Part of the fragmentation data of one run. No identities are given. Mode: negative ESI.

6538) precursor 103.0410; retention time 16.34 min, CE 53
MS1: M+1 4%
very strong (> 50 %)	57.0342 59.0136 73.0297 103.0412

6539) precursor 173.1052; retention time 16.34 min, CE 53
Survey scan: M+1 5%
very strong (> 50 %)	131.0839
medium (5–20 %)	154.9488 173.1055
weak (≤ 5 %)	52.9413 91.9760 156.0788

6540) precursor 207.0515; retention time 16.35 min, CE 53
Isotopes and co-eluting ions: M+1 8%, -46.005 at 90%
very strong (> 50 %)	51.1922 56.9427 74.1822 78.5118 85.6836 95.5213 119.8056 156.4091

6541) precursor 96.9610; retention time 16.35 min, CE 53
very strong (> 50 %)	96.9610
strong (20–50 %)	79.9577
medium (5–20 %)	78.9594
weak (≤ 5 %)	55.5429 63.8284 76.4647

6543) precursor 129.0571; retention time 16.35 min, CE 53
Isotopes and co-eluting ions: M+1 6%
very strong (> 50 %)	85.0665
strong (20–50 %)	61.0326 82.9697 82.9748 113.8831

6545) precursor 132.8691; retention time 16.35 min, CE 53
very strong (> 50 %)	58.9450 69.8438 71.9318 74.5586 75.4495 99.4180

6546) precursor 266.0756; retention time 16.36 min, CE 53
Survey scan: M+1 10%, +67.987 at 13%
very strong (> 50 %)	52.5580 62.1521 65.3517 91.9728 93.0469 131.4184 154.0642

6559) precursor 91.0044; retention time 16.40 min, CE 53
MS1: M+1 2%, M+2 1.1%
very strong (> 50 %)	51.8805 71.9371

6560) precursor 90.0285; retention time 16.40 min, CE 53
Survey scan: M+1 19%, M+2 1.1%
very strong (> 50 %)	90.0285
weak (≤ 5 %)	51.5332 71.8489

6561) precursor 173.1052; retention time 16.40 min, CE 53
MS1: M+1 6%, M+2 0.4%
very strong (> 50 %)	61.9883 132.0877
strong (20–50 %)	131.0840
medium (5–20 %)	52.9448 59.0209 110.0820 150.1196

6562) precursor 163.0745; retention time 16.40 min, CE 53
very strong (> 50 %)	100.0579 145.0510 163.0747
strong (20–50 %)	72.0342 86.0460 87.0539 158.1257

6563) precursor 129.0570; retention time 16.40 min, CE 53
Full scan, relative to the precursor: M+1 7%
very strong (> 50 %)	50.2777 55.2287 56.4219 62.6811 84.9437 110.3276

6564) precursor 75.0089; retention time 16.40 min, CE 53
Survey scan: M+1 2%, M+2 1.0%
very strong (> 50 %)	75.0091
medium (5–20 %)	50.8851 53.6622

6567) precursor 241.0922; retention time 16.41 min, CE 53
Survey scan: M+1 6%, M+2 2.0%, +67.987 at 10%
very strong (> 50 %)	131.0837 173.1039
medium (5–20 %)	138.9898 161.9005 177.2232 190.1867 206.2327 218.0885

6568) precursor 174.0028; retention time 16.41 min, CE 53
very strong (> 50 %)	132.0877
strong (20–50 %)	61.9882 131.0840
weak (≤ 5 %)	72.0314 112.0622 157.0824

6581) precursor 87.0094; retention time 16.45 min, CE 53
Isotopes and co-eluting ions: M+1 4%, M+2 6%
very strong (> 50 %)	87.0094
strong (20–50 %)	52.4963 58.1837 66.4960 84.5554

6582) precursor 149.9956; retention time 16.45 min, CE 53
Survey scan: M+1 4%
very strong (> 50 %)	75.7260 82.9727

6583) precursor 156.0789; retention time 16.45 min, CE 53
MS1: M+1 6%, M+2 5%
very strong (> 50 %)	114.0574 156.0792
strong (20–50 %)	99.8781

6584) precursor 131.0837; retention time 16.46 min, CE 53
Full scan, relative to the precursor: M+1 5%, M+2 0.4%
very strong (> 50 %)	58.0971 62.8316 86.8591 91.9741 116.9297 117.2278
strong (20–50 %)	57.3209 57.5015

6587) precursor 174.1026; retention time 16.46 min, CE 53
very strong (> 50 %)	132.0878
strong (20–50 %)	131.0840
weak (≤ 5 %)	61.9883 157.0822

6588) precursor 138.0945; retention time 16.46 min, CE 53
very strong (> 50 %)	138.0948
strong (20–50 %)	91.9755
medium (5–20 %)	53.9957 56.3412 73.2384 103.3315

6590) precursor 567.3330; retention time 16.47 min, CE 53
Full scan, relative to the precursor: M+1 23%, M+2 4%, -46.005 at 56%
very strong (> 50 %)	91.9723 131.0839 173.1055
strong (20–50 %)	91.9779 130.0672

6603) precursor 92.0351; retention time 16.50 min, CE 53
very strong (> 50 %)	92.0353
medium (5–20 %)	56.1500 62.3094 89.0339

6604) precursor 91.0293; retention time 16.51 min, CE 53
very strong (> 50 %)	91.0296
strong (20–50 %)	50.9310 60.4489 61.1722

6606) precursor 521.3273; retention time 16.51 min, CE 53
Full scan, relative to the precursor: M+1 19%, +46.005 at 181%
very strong (> 50 %)	131.0839
strong (20–50 %)	173.1043 347.2162
medium (5–20 %)	54.9308 65.9130 66.0289 173.0893 327.2024 484.6859

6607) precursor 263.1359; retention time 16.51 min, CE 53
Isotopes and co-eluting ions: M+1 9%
very strong (> 50 %)	51.9383 82.9804 91.9760 140.9888

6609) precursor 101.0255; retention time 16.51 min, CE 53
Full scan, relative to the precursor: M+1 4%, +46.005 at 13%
very strong (> 50 %)	59.0137 60.9974 73.0296 86.9867 89.9929 91.9730

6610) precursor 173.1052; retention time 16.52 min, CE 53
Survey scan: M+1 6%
very strong (> 50 %)	133.0885
medium (5–20 %)	53.9788 91.9723 91.9770 118.9679 123.8623 132.0881 146.9627

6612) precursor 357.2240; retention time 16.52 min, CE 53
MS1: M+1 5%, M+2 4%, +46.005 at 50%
very strong (> 50 %)	91.9761 106.0614 178.0464 336.1453

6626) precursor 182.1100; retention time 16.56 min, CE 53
very strong (> 50 %)	137.0909
strong (20–50 %)	91.9749 95.0881 101.8795 125.1426 144.8746

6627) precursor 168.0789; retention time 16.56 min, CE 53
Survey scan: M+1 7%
very strong (> 50 %)	50.3905 52.3713 59.5782 130.1153 152.0557 165.6534

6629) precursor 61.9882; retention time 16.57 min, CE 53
very strong (> 50 %)	61.9882
weak (≤ 5 %)	52.4995

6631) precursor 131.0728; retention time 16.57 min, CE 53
very strong (> 50 %)	85.0664
strong (20–50 %)	58.9638 69.0344

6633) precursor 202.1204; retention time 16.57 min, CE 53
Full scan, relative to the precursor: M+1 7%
very strong (> 50 %)	202.1207
strong (20–50 %)	145.0992
medium (5–20 %)	54.4310 56.7769 100.2346 120.6725

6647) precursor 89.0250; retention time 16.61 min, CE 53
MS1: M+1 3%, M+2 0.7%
very strong (> 50 %)	89.0251
weak (≤ 5 %)	71.0140 87.0092

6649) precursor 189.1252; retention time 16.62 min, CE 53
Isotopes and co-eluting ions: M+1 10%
very strong (> 50 %)	189.1254
medium (5–20 %)	54.3293 56.9770 72.2319 116.4906

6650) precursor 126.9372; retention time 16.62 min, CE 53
very strong (> 50 %)	51.5929 54.1177 71.3855 73.7506 74.3728 82.9466
strong (20–50 %)	51.5809

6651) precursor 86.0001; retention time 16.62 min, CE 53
very strong (> 50 %)	86.0002
strong (20–50 %)	59.3737

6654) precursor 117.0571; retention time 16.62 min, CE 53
very strong (> 50 %)	71.0503 99.9267
strong (20–50 %)	84.0563

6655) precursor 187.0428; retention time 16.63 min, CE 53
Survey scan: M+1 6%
very strong (> 50 %)	115.0223 187.0428
strong (20–50 %)	91.9758 173.1872

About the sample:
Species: Rattus norvegicus
Instrument: Thermo Q Exactive Orbitrap
Material: serum
Time: 3 weeks treatment
Treatment: fluoxetine
Dose: 15 mg/kg/day
Health: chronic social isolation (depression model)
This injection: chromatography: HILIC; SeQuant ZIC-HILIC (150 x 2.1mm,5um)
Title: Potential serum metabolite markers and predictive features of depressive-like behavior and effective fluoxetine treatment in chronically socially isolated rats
